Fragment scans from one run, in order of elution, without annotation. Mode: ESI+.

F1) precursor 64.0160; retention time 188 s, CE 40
62.9880		100

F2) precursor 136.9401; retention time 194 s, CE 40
59.8315		100
67.4556		90
81.9886		83
86.5377		91
89.4442		89
93.7055		80
129.5111		92

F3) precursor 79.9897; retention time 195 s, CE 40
64.3023		100

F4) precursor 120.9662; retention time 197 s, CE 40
74.0723		56
74.0787		100
83.4290		50
89.4698		47
107.3200		47

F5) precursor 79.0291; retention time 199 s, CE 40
52.0186		100

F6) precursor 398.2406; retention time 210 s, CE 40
398.2412		100

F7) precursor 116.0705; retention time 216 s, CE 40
70.0653		100
116.0707		27

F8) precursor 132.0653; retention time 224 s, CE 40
69.0700		6
86.0965		100
91.0543		2

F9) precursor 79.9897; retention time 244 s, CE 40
63.7435		100
65.3371		99

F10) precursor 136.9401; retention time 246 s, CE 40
73.9339		93
101.0953		100

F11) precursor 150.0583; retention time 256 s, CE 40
56.0499		90
108.8602		64
132.1023		100
140.1563		65

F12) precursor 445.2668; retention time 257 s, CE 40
59.0607		100
89.0599		4

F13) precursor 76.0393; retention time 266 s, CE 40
53.9974		30
58.0654		100

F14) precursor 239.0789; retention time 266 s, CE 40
59.0607		100

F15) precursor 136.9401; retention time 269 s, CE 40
72.6767		82
85.7785		83
122.4898		100

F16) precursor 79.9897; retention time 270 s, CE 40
50.0807		91
68.4832		79
69.5018		100

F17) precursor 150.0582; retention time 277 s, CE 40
56.0499		100
88.0760		39
104.0530		62
133.0313		54
150.0551		56

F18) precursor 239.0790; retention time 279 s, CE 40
59.0607		100
89.0600		3

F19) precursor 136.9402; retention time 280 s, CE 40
51.4866		81
57.4190		93
61.3554		92
70.4920		100

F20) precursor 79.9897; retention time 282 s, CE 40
50.9721		100

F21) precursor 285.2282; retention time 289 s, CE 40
59.0607		100

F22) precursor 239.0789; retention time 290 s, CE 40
59.0607		100
89.0597		8

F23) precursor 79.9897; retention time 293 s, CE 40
69.9146		87
76.5138		100

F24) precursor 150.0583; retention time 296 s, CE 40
56.0498		48
88.0755		58
104.0530		56
132.1022		100
147.9046		52
150.0551		71

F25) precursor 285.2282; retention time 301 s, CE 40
59.0607		100
100.1122		1
209.1665		1

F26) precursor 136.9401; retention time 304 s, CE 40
50.0690		78
95.8902		100

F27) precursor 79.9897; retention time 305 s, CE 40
50.1269		72
65.6501		80
67.1531		100

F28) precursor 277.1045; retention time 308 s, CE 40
73.4821		69
79.9688		85
83.4276		73
126.6019		99
130.7448		89
137.0786		88
159.4123		81
219.2996		100
243.4175		76

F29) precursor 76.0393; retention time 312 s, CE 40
53.4572		100

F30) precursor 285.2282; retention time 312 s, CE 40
59.0607		100

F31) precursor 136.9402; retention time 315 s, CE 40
62.0481		93
89.0625		100
125.0717		88
129.0242		98

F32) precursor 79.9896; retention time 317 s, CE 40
58.7754		95
60.1168		81
62.1469		83
63.2985		98
65.8903		100
77.0141		89

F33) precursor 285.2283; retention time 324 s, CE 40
59.0607		100
100.1121		1

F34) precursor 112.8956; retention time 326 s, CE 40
56.3393		4
96.7749		5
112.8957		100

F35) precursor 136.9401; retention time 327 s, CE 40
67.0694		82
76.4291		100
78.7332		77
78.9343		73
85.5519		95

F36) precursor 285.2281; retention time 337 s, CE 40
59.0607		100
100.1122		1

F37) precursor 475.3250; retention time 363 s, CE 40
457.3148		1
475.3257		100

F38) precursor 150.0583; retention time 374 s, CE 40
56.0498		41
61.0109		25
70.9977		16
86.0601		40
94.0653		30
104.0528		35
106.0656		18
122.0598		41
132.1027		26
150.0555		100

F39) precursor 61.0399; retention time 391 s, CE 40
50.0126		2
51.6485		1
51.9202		1
52.8498		1
61.0399		100

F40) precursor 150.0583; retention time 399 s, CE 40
56.0498		100
61.0109		29
86.0601		43
88.0755		35
104.0530		53
133.0317		63

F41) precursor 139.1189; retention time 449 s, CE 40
74.0867		9
92.1103		100
121.0398		3
139.1193		1

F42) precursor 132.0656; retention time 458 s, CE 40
69.0701		9
86.0965		100

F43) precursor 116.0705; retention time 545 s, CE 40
70.0652		100
116.0707		29

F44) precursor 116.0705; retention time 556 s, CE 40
70.0653		100
116.0707		30

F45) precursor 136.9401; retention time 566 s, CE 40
62.2464		86
104.6982		86
112.3525		100

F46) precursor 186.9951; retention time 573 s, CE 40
70.9246		3
104.9923		100
109.0999		3
119.8686		3
163.9535		4

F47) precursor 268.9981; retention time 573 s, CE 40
104.9923		100
106.1065		1

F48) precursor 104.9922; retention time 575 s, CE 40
50.0468		91
53.3001		80
56.3859		81
64.5415		92
71.6565		93
95.3659		100

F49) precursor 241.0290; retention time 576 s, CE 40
62.9820		48
98.9752		71
104.9923		85
106.9887		42
113.0604		36
116.9858		100
149.1436		41
200.0396		50
207.2341		45

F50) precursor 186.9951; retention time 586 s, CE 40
52.9373		4
70.0494		4
76.9127		4
104.9923		100

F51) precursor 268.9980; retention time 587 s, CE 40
101.0062		1
104.9923		100

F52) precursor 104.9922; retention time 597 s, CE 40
51.0704		88
51.8963		90
59.0021		76
69.9773		93
71.0120		83
79.9756		90
90.0126		92
92.8979		81
93.0178		100
97.9823		86

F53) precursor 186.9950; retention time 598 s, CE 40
55.0814		4
70.0920		5
104.9923		100
144.0000		4

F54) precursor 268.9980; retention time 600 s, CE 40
104.9923		100

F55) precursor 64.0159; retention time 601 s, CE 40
55.5845		100

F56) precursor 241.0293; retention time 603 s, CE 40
74.0236		25
98.9751		99
104.9923		25
107.9024		18
109.0490		17
116.9859		100
120.0113		48
124.8464		15
134.9967		52
144.9877		29

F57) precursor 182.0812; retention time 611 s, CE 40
59.9855		83
98.9758		96
101.9715		86
134.9982		100

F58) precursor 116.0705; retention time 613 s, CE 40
70.0653		100
116.0707		27

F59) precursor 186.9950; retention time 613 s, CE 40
50.4598		3
56.6392		3
63.6236		4
67.0707		4
81.5851		4
104.9924		100
127.5692		5
164.6783		5

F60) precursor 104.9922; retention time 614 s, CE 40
50.6171		67
54.8645		64
64.0158		100
77.4659		69
78.3148		77
97.0204		81

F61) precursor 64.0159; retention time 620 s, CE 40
50.0024		100
50.6046		85
53.3050		91
54.1926		85
54.9908		86
54.9936		92
55.1283		86
56.0584		85
58.3563		87
60.3819		93

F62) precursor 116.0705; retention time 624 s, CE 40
70.0652		100
116.0707		30

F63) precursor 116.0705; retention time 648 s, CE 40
70.0653		100
116.0707		29

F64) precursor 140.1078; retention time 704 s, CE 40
75.0757		100
122.0845		36
140.1080		2

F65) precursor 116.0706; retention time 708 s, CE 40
70.0653		100
116.0706		26

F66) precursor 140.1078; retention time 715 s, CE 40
75.0757		100
122.0845		39
140.1080		1

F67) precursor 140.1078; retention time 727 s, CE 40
75.0756		100
122.0844		40
122.0971		6
140.1085		2

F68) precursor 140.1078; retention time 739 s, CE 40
75.0756		100
89.0625		1
122.0845		40
122.0972		5

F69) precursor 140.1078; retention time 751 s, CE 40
75.0757		100
122.0845		39
122.0974		5
140.1082		2

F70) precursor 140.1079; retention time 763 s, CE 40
75.0757		100
122.0845		39
122.0972		6
140.1085		2

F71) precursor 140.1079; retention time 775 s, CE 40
75.0756		100
122.0844		39
122.0972		5

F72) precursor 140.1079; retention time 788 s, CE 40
75.0757		100
122.0845		43
140.1083		3

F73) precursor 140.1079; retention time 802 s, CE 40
75.0756		100
122.0844		39
122.0971		5
140.1081		1

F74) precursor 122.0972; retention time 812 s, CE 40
56.0498		2
75.0756		100
93.0991		1
104.0706		3
104.0868		3
105.0699		1
122.0976		17

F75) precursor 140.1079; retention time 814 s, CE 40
75.0757		100
122.0845		35
122.0973		5
140.1080		1

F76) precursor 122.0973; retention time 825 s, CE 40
56.0498		1
75.0757		100
93.0994		1
104.0704		3
104.0867		4
105.0702		2
122.0977		20

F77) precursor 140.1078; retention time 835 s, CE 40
75.0756		100
122.0845		38
122.0974		5
140.1080		2

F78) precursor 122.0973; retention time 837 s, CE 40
56.0498		2
75.0756		100
93.0992		1
104.0708		4
104.0868		5
105.0700		2
122.0976		21

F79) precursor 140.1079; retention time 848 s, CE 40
75.0757		100
122.0845		41
140.1084		2

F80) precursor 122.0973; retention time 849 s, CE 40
56.0499		2
75.0757		100
104.0705		4
104.0868		5
105.0701		1
122.0976		20

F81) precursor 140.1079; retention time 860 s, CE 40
75.0757		100
122.0845		43

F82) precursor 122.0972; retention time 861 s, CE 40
56.0498		2
75.0756		100
93.0993		1
104.0704		4
104.0867		4
105.0702		2
122.0975		22

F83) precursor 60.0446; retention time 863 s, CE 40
60.0447		100
60.0641		38

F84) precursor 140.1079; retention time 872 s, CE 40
75.0756		100
122.0844		40
122.0971		5
140.1078		1

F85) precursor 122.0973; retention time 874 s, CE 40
56.0498		3
57.0338		1
75.0756		100
104.0706		5
104.0868		5
105.0700		2
122.0975		22

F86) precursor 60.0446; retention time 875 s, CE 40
51.0182		1
53.1638		1
60.0447		100

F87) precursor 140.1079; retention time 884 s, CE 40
75.0756		100
122.0606		1
122.0844		36
140.1081		2

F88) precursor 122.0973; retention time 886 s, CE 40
56.0498		3
75.0756		100
93.0992		1
104.0706		4
104.0868		5
105.0700		3
122.0975		21

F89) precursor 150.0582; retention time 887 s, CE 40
56.0497		88
61.0108		60
88.0753		54
104.0528		96
132.1018		100
133.0316		53

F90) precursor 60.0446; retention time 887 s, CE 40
60.0447		100
60.0577		14
60.0640		46

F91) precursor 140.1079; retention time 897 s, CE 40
75.0757		100
122.0845		39
122.0974		5
140.1082		2

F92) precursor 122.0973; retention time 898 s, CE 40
56.0498		3
75.0756		100
93.0993		2
104.0706		6
104.0867		5
105.0700		3
122.0975		22

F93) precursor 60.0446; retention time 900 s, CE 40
53.8749		1
60.0447		100

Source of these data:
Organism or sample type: Mus musculus
Acquired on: Thermo Q Exactive Orbitrap
Study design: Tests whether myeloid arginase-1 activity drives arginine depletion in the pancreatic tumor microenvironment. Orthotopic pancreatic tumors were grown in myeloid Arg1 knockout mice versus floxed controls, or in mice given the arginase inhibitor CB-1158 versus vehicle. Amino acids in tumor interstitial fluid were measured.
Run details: material: tumor interstitial fluid (pancreatic ductal adenocarcinoma); genotype: control (Arg1fl/fl); chromatography: HILIC; XBridge Amide (100 x 4.6mm,3.5um)
Dataset: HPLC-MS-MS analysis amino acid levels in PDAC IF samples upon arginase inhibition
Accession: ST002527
